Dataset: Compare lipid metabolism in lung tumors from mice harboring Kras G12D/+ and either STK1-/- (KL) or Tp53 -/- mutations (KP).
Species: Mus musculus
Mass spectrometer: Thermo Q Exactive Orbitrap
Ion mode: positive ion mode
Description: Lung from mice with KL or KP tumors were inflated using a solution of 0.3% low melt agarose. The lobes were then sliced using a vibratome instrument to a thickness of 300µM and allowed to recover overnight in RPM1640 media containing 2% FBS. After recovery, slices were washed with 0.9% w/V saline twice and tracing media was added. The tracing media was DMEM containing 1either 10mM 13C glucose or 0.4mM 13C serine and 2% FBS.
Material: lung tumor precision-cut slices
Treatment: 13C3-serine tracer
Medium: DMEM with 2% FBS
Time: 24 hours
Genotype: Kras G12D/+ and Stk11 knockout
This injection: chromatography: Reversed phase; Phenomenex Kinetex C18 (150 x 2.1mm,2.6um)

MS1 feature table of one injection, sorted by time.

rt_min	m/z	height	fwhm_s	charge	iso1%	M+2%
1.63	430.696	3.1e6	10	-	-	-
1.63	372.737	2.8e6	9	-	-	-
1.63	258.817	2.5e6	11	-	-	-
1.63	488.655	2.1e6	9	-	-	-
1.63	548.610	1.6e6	9	-	-	-
1.63	370.740	1.4e6	10	-	-	-
1.63	316.776	1.2e6	12	-	-	-
1.63	550.607	1.1e6	9	-	-	-
1.63	376.732	9.6e5	9	-	-	-
1.63	268.104	8.9e5	9	1	27	21
1.63	634.815	6.3e5	9	-	-	-
1.64	338.050	2.4e6	29	-	-	-
1.64	492.649	1.4e6	9	-	-	-
1.64	516.901	1.4e6	10	-	-	-
1.64	606.569	1.3e6	8	-	-	-
1.64	546.613	1.3e6	9	-	-	-
1.64	608.566	1.1e6	8	-	-	-
1.64	271.964	1.0e6	22	-	-	-
1.64	494.646	6.1e5	7	-	-	-
1.64	552.604	5.8e5	9	-	-	-
1.64	398.779	9.1e5	13	-	-	-
1.64	340.047	8.3e5	28	-	-	-
1.64	506.626	8.1e5	15	-	-	-
1.64	285.902	7.7e5	15	-	-	-
1.64	390.709	6.3e5	16	-	-	-
1.64	664.527	6.1e5	9	-	-	-
1.64	610.563	5.9e5	8	-	-	-
1.65	434.690	1.5e6	11	-	-	-
1.65	604.572	8.6e5	9	-	-	-
1.65	456.737	7.3e5	14	-	-	-
1.65	512.699	6.1e5	14	-	-	-
1.65	452.743	5.9e5	12	-	-	-
1.66	280.151	1.5e6	7	1	17	-
1.66	454.740	9.6e5	13	-	-	-
1.66	448.667	8.7e5	14	-	-	-
1.66	446.670	8.5e5	15	-	-	-
1.66	594.702	6.6e5	14	-	-	-
1.66	564.584	6.4e5	12	-	-	-
1.66	508.623	5.9e5	14	-	-	-
1.67	418.829	1.8e6	17	-	-	-
1.67	278.868	1.5e6	18	-	-	-
1.67	536.744	9.8e5	14	-	-	-
1.67	562.785	8.8e5	15	-	-	-
1.67	394.785	8.6e5	15	-	-	-
1.67	504.826	8.4e5	19	-	-	-
1.67	388.711	7.9e5	17	-	-	-
1.67	266.136	6.9e5	9	-	-	-
1.67	504.629	6.8e5	13	-	-	-
1.68	420.826	2.5e6	17	-	-	-
1.68	284.073	1.4e6	32	-	-	-
1.68	396.782	1.4e6	14	-	-	-
1.68	338.823	9.3e5	15	-	-	-
1.68	618.746	9.2e5	13	-	-	-
1.68	272.794	8.9e5	20	-	-	-
1.68	480.782	8.0e5	16	-	-	-
1.68	336.826	7.8e5	15	-	-	-
1.68	676.705	6.9e5	12	-	-	-
1.68	596.699	6.5e5	12	-	-	-
1.68	480.990	6.2e5	21	-	-	-
1.69	502.829	1.8e6	18	-	-	-
1.69	422.823	1.2e6	18	-	-	-
1.70	261.131	9.2e5	23	-	-	-
1.70	423.031	8.9e5	25	-	-	-
1.70	586.830	7.6e5	18	-	-	-
1.70	270.797	6.4e5	16	-	-	-
1.70	610.873	6.3e5	16	-	-	-
1.70	442.874	3.4e6	19	-	-	-
1.70	280.865	1.5e6	18	-	-	-
1.70	560.788	1.4e6	15	-	-	-
1.70	642.791	1.2e6	16	-	-	-
1.70	409.963	9.0e5	26	-	-	-
1.70	528.871	7.1e5	17	-	-	-
1.70	722.797	6.8e5	15	-	-	-
1.71	526.874	2.3e6	19	-	-	-
1.71	666.835	1.5e6	16	1	16	47
1.71	360.871	1.3e6	19	-	-	-
1.71	304.909	1.1e6	20	-	-	-
1.71	538.741	7.9e5	13	-	-	-
1.71	702.747	6.3e5	15	-	-	-
1.72	468.915	3.7e6	21	-	-	-
1.72	302.912	1.5e6	24	-	-	-
1.72	500.832	1.4e6	17	-	-	-
1.72	478.785	1.2e6	17	-	-	-
1.72	664.839	1.2e6	15	-	-	-
1.72	446.868	1.0e6	20	-	-	-
1.72	476.788	8.6e5	15	-	-	-
1.72	558.791	8.1e5	16	-	-	-
1.72	620.743	7.8e5	11	-	-	-
1.72	726.791	7.6e5	15	-	-	-
1.72	470.912	6.2e5	22	-	-	-
1.72	438.970	6.1e5	22	-	-	-
1.72	309.947	5.8e5	19	-	-	-
1.73	384.915	3.6e6	22	-	-	-
1.73	362.868	1.2e6	17	-	-	-
1.73	748.838	9.6e5	15	-	-	-
1.73	542.848	8.9e5	19	-	-	-
1.73	700.750	8.7e5	13	-	-	-
1.74	548.921	3.8e6	21	1	12	-
1.74	654.969	3.6e6	24	1	18	-
1.74	444.871	3.2e6	19	-	-	-
1.74	410.957	3.2e6	25	-	-	-
1.74	736.972	2.5e6	23	-	-	-
1.74	524.877	2.3e6	19	-	-	-
1.74	608.877	2.0e6	18	-	-	-
1.74	688.883	1.6e6	17	1	16	97
1.74	582.835	1.4e6	15	-	-	-
1.74	644.788	8.4e5	15	-	-	-
1.74	316.027	5.9e5	24	-	-	-
1.75	299.009	5.9e6	27	1	7	-
1.75	630.924	3.1e6	21	1	14	-
1.75	386.912	2.4e6	19	-	-	-
1.75	712.927	2.2e6	20	-	-	-
1.75	584.833	1.7e6	17	-	-	-
1.75	640.794	7.7e5	15	-	-	-
1.75	658.765	6.0e5	16	-	-	-
1.76	274.964	1.6e6	21	-	-	-
1.76	714.924	1.4e6	20	-	-	-
1.76	491.966	1.2e6	25	-	-	-
1.76	500.992	1.1e6	31	-	-	-
1.76	458.848	1.1e6	20	-	-	-
1.76	418.989	1.1e6	34	-	-	-
1.76	724.794	1.0e6	15	-	-	-
1.76	328.954	8.6e5	26	-	-	-
1.76	436.800	8.4e5	18	-	-	-
1.76	738.968	7.6e5	22	-	-	-
1.76	434.803	7.0e5	18	-	-	-
1.76	682.810	6.3e5	15	-	-	-
1.77	466.918	5.9e6	22	1	9	-
1.77	262.925	3.0e6	22	-	-	-
1.77	326.957	2.6e6	26	-	-	-
1.77	550.918	2.3e6	20	-	-	-
1.77	606.880	2.1e6	19	1	14	-
1.77	518.804	6.7e5	20	-	-	-
1.77	376.845	6.2e5	14	-	-	-
1.77	576.762	6.2e5	17	-	-	-
1.77	632.921	1.8e6	20	-	-	-
1.77	333.992	8.6e5	26	-	-	-
1.77	540.851	7.9e5	18	-	-	-
1.77	402.886	7.8e5	19	-	-	-
1.77	706.854	7.3e5	14	-	-	-
1.77	505.034	7.2e5	23	-	-	-
1.78	492.960	3.1e6	25	-	-	-
1.78	656.965	1.3e6	25	-	-	-
1.78	460.845	1.3e6	19	-	-	-
1.79	424.934	2.4e6	23	-	-	-
1.79	564.895	1.2e6	20	-	-	-
1.79	400.889	1.1e6	20	-	-	-
1.80	572.966	6.5e6	25	-	-	-
1.80	574.963	2.1e6	25	1	17	-
1.80	624.851	8.1e5	17	-	-	-
1.81	484.889	1.2e6	19	-	-	-
1.81	746.841	9.6e5	15	-	-	-
1.81	342.931	8.7e5	22	-	-	-
1.81	600.806	7.4e5	16	-	-	-
1.82	598.014	1.6e6	28	-	-	-
1.82	276.902	1.3e6	19	-	-	-
1.82	314.983	1.1e6	22	-	-	-
1.82	566.892	7.3e5	20	-	-	-
1.82	435.008	5.9e5	29	-	-	-
1.82	582.995	5.8e5	29	-	-	-
1.83	254.983	1.5e6	39	-	-	-
1.83	447.076	1.5e6	25	-	-	-
1.84	545.018	1.1e6	28	-	-	-
1.84	670.943	1.0e6	20	-	-	-
1.84	573.969	8.9e5	23	-	-	-
1.84	648.895	6.7e5	17	-	-	-
1.84	627.021	6.1e5	29	-	-	-
1.84	537.195	3.2e6	21	-	-	-
1.84	506.937	2.4e6	23	-	-	-
1.84	482.892	1.8e6	18	-	-	-
1.84	526.101	1.2e6	16	-	-	-
1.84	391.121	7.6e5	16	-	-	-
1.84	728.901	6.5e5	17	-	-	-
1.84	302.011	6.4e5	20	-	-	-
1.84	381.047	5.8e5	17	-	-	-
1.85	270.001	5.2e6	37	-	-	-
1.85	302.074	2.5e6	20	-	-	-
1.85	392.105	2.0e6	16	-	-	-
1.85	588.940	1.8e6	18	1	14	-
1.85	378.069	1.8e6	19	-	-	-
1.85	444.098	1.6e6	18	-	-	-
1.85	363.098	1.1e6	18	-	-	-
1.85	463.015	1.1e6	29	-	-	-
1.85	508.934	9.9e5	20	-	-	-
1.85	426.931	9.6e5	21	-	-	-
1.85	646.898	8.7e5	17	-	-	-
1.85	520.973	7.3e5	21	-	-	-
1.85	315.017	6.7e5	20	-	-	-
1.86	622.854	7.6e5	18	-	-	-
1.86	704.857	6.4e5	16	-	-	-
1.87	326.056	1.7e6	29	-	-	-
1.87	540.173	1.1e6	18	-	-	-
1.87	448.143	5.9e5	16	-	-	-
1.87	611.082	5.8e5	16	-	-	-
1.88	679.013	4.0e6	29	1	21	-
1.88	434.008	2.9e6	34	-	-	-
1.88	365.073	2.2e6	26	-	-	-
1.88	267.120	8.4e5	40	-	-	-
1.88	284.009	6.6e5	24	-	-	-
1.89	340.072	1.6e6	26	-	-	-
1.89	298.025	8.5e5	25	-	-	-
1.89	372.210	6.1e5	19	-	-	-
1.90	612.984	1.6e6	25	-	-	-
1.90	694.987	8.3e5	20	-	-	-
1.90	384.077	6.6e5	20	-	-	-
1.91	295.115	1.2e6	30	-	-	-
1.91	529.079	8.1e5	21	-	-	-
1.93	530.981	3.7e6	26	-	-	-
1.93	419.153	8.1e5	20	-	-	-
1.93	433.168	7.3e5	19	-	-	-
1.93	538.198	5.9e5	20	-	-	-
1.95	271.002	9.6e5	35	-	-	-
1.96	448.978	5.1e6	28	1	12	7
1.96	620.972	5.8e5	28	-	-	-
1.98	390.994	9.4e5	33	-	-	-
1.98	464.952	5.9e5	18	-	-	-
1.99	366.975	3.8e6	29	-	-	-
1.99	531.002	1.4e6	29	-	-	-
1.99	283.115	8.7e5	30	-	-	-
1.99	299.089	7.9e5	30	-	-	-
2.00	308.991	6.5e5	31	-	-	-
2.00	374.962	6.1e5	27	-	-	-
2.04	292.959	1.8e6	27	-	-	-
2.05	300.946	1.0e6	26	-	-	-
2.05	448.999	9.9e5	28	-	-	-
2.06	538.969	8.1e5	28	-	-	-
2.07	311.089	1.1e6	30	-	-	-
2.07	613.005	7.7e5	30	-	-	-
2.09	456.966	9.1e5	27	-	-	-
2.09	357.131	7.0e5	36	1	19	-
2.11	341.157	7.4e5	39	-	-	-
2.11	313.104	6.2e5	34	-	-	-
2.17	279.120	7.2e5	32	-	-	-
2.39	327.178	6.6e5	35	-	-	-
2.52	355.173	6.2e5	49	-	-	-
2.55	252.157	4.4e6	32	-	-	-
2.56	268.131	2.3e6	30	-	-	-
2.57	274.139	1.4e6	28	-	-	-
2.58	253.160	6.9e5	32	-	-	-
2.59	269.135	6.6e5	55	-	-	-
2.68	344.985	1.1e6	84	-	-	-
2.80	297.131	7.1e5	80	1	13	-
2.85	262.982	7.7e5	123	-	-	-
3.18	311.147	6.0e5	48	-	-	-
3.80	334.186	1.0e6	54	1	17	-
3.82	264.158	9.6e5	34	-	-	-
3.90	303.239	8.3e5	28	-	-	-
3.90	370.158	8.1e5	21	-	-	-
3.90	289.158	6.6e5	21	-	-	-
3.91	282.147	3.8e6	25	-	-	-
3.95	288.154	4.8e6	21	-	-	-
3.98	268.226	6.3e5	22	1	20	-
3.99	510.360	1.1e6	19	1	16	-
3.99	531.338	1.0e6	17	-	-	-
3.99	304.128	5.8e5	21	-	-	-
4.02	509.356	3.7e6	19	-	-	-
4.09	287.244	1.8e6	115	1	16	-
4.29	336.202	1.2e6	16	1	15	-
4.32	265.189	1.8e6	7	1	12	-
4.32	299.162	8.5e5	7	1	13	-
4.32	302.255	6.5e5	8	1	15	-
4.36	353.232	7.1e5	8	1	20	-
4.37	375.214	1.7e6	7	1	21	-
4.37	335.222	1.3e6	8	1	20	-
4.37	317.211	1.3e6	8	1	22	-
4.38	318.191	1.4e6	13	1	16	-
4.46	280.189	3.2e6	6	1	15	-
4.46	258.207	7.7e5	9	1	18	-
4.46	359.290	7.0e5	7	1	18	-
4.51	411.322	1.3e6	6	1	23	-
4.51	451.315	7.8e5	6	1	24	-
4.54	284.162	7.6e5	7	1	12	8
4.56	471.343	8.6e5	6	1	27	-
4.61	315.264	6.7e5	6	1	16	-
4.64	425.337	4.7e6	5	1	27	3
4.65	465.330	2.4e6	5	1	25	3
4.65	399.199	7.9e5	13	-	-	-
4.67	485.359	1.3e6	6	1	29	-
4.68	270.206	7.2e5	6	1	17	-
4.71	254.211	7.0e6	5	1	16	1
4.71	294.204	7.0e6	5	1	16	-
4.71	272.222	3.5e6	5	1	16	-
4.71	310.178	5.8e5	5	1	12	-
4.75	378.212	3.1e6	7	1	19	-
4.77	516.412	9.7e5	4	1	32	-
4.78	479.345	5.2e6	5	1	27	4
4.80	298.178	2.3e6	8	1	14	7
4.80	319.270	9.3e5	8	1	15	-
4.81	271.227	2.4e6	14	1	18	-
4.82	362.217	2.5e6	13	1	16	-
4.86	341.232	7.8e5	7	1	18	-
4.87	329.175	6.1e5	6	1	21	-
4.88	452.249	9.3e5	12	1	18	-
4.89	343.259	9.3e5	6	1	19	-
4.90	463.314	7.1e5	4	1	23	-
4.91	441.332	7.2e5	7	1	29	-
4.92	530.428	1.6e6	6	1	29	-
4.92	341.157	6.3e5	9	1	16	-
4.92	336.202	7.2e5	9	-	-	-
4.92	279.093	6.9e5	5	1	17	-
4.93	250.178	4.4e6	7	1	21	-
4.93	266.152	8.8e5	9	1	14	-
4.95	516.209	3.6e6	9	1	24	7
4.96	295.227	8.2e5	24	1	21	-
4.97	343.188	4.6e6	6	1	14	-
4.98	301.141	8.0e5	5	1	17	-
5.00	449.149	8.4e5	5	1	17	-
5.00	466.175	7.4e5	4	1	17	-
5.01	311.269	2.1e6	5	1	20	-
5.04	296.220	6.2e5	6	1	15	-
5.05	387.180	2.1e6	5	1	23	-
5.05	455.348	1.5e6	8	1	29	-
5.05	477.330	1.4e6	5	1	22	-
5.06	383.167	1.6e6	5	1	17	-
5.06	386.290	7.0e5	7	1	20	-
5.07	467.384	9.0e5	6	1	28	-
5.10	306.290	6.4e5	6	1	19	-
5.12	300.290	5.9e5	7	1	18	-
5.13	347.302	6.1e5	6	1	17	-
5.14	310.235	3.6e6	6	1	16	-
5.20	469.364	2.2e6	5	1	29	3
5.20	491.346	1.8e6	5	1	28	5
5.20	382.295	1.4e6	16	-	-	-
5.20	481.400	1.1e6	5	1	33	-
5.21	347.267	1.7e6	5	1	18	-
5.21	263.201	1.4e6	5	1	17	-
5.21	384.333	1.2e6	5	1	19	-
5.21	423.358	7.2e5	13	1	26	-
5.21	303.193	5.8e5	5	1	18	-
5.22	313.237	1.8e6	6	1	19	-
5.22	674.505	6.1e5	9	1	35	-
5.23	329.005	1.8e6	20	1	10	32
5.24	327.008	1.8e6	20	-	-	-
5.26	400.306	3.2e6	7	1	24	3
5.26	258.207	2.4e6	5	1	15	-
5.26	422.288	1.7e6	8	1	23	-
5.26	280.188	1.5e6	5	1	14	-
5.26	425.374	1.0e6	5	1	26	-
5.27	465.366	6.4e5	5	1	23	-
5.28	256.227	2.1e6	9	1	19	-
5.31	302.305	8.3e5	6	1	18	-
5.31	644.458	6.3e5	10	1	35	-
5.37	509.393	5.8e5	7	1	26	-
5.38	437.374	1.2e6	9	1	27	-
5.38	337.105	6.4e5	6	1	17	-
5.40	732.547	5.9e5	7	1	39	-
5.41	406.293	7.8e5	32	1	22	-
5.42	285.242	9.6e5	23	1	18	-
5.43	439.353	1.3e6	6	1	24	-
5.43	734.570	6.8e5	2	1	46	-
5.46	433.331	3.3e6	5	1	28	4
5.47	383.279	6.4e5	7	1	22	-
5.49	702.500	7.4e5	7	1	35	-
5.53	431.316	1.6e6	5	1	34	-
5.54	325.201	6.4e5	5	1	19	-
5.56	453.369	1.8e6	5	1	29	3
5.58	734.526	9.5e5	6	1	32	8
5.59	344.280	2.1e6	4	1	21	-
5.60	319.224	2.1e6	4	1	16	-
5.60	413.337	1.1e6	5	1	25	-
5.60	690.499	1.3e6	6	1	33	8
5.60	446.241	9.1e5	3	1	22	-
5.60	409.175	8.7e5	4	1	20	-
5.60	326.199	6.0e5	5	1	23	10
5.61	387.193	6.8e6	5	1	21	2
5.61	381.251	1.4e6	4	1	22	8
5.62	402.343	1.3e6	4	1	22	-
5.65	646.473	1.5e6	5	1	30	6
5.66	685.583	1.6e6	4	1	38	8
5.66	376.305	1.3e6	7	1	22	-
5.66	289.180	9.6e5	12	1	21	-
5.66	357.311	6.3e5	9	-	-	-
5.67	297.242	2.6e6	9	1	18	-
5.67	311.126	2.2e6	6	1	16	4
5.67	337.235	1.6e6	9	-	-	-
5.67	332.279	4.1e6	7	1	20	-
5.67	602.447	1.8e6	6	1	34	6
5.67	594.160	1.4e6	5	1	32	8
5.67	411.358	6.4e5	5	1	25	-
5.68	270.315	2.5e6	7	1	18	-
5.68	599.263	6.5e5	5	1	25	-
5.71	271.274	2.3e6	9	1	17	-
5.71	558.421	2.1e6	5	1	27	4
5.71	309.206	5.9e5	6	1	20	-
5.73	253.216	5.2e6	8	1	19	2
5.73	288.253	3.5e6	8	1	18	-
5.74	293.209	7.3e6	6	1	16	2
5.74	309.183	8.3e5	6	1	17	-
5.74	327.232	7.1e5	6	1	24	-
5.74	371.327	6.9e5	8	1	20	-
5.74	294.206	6.5e5	5	1	20	-
5.74	388.306	1.2e6	6	1	21	-
5.75	321.149	6.0e5	6	1	19	-
5.75	440.277	5.9e5	5	1	19	-
5.76	514.395	1.9e6	6	1	27	5
5.76	343.132	6.4e5	4	1	17	-
5.79	303.232	2.9e6	6	1	19	-
5.80	470.369	2.0e6	6	1	23	4
5.80	343.225	1.1e6	5	1	31	-
5.81	427.353	2.4e6	5	1	25	4
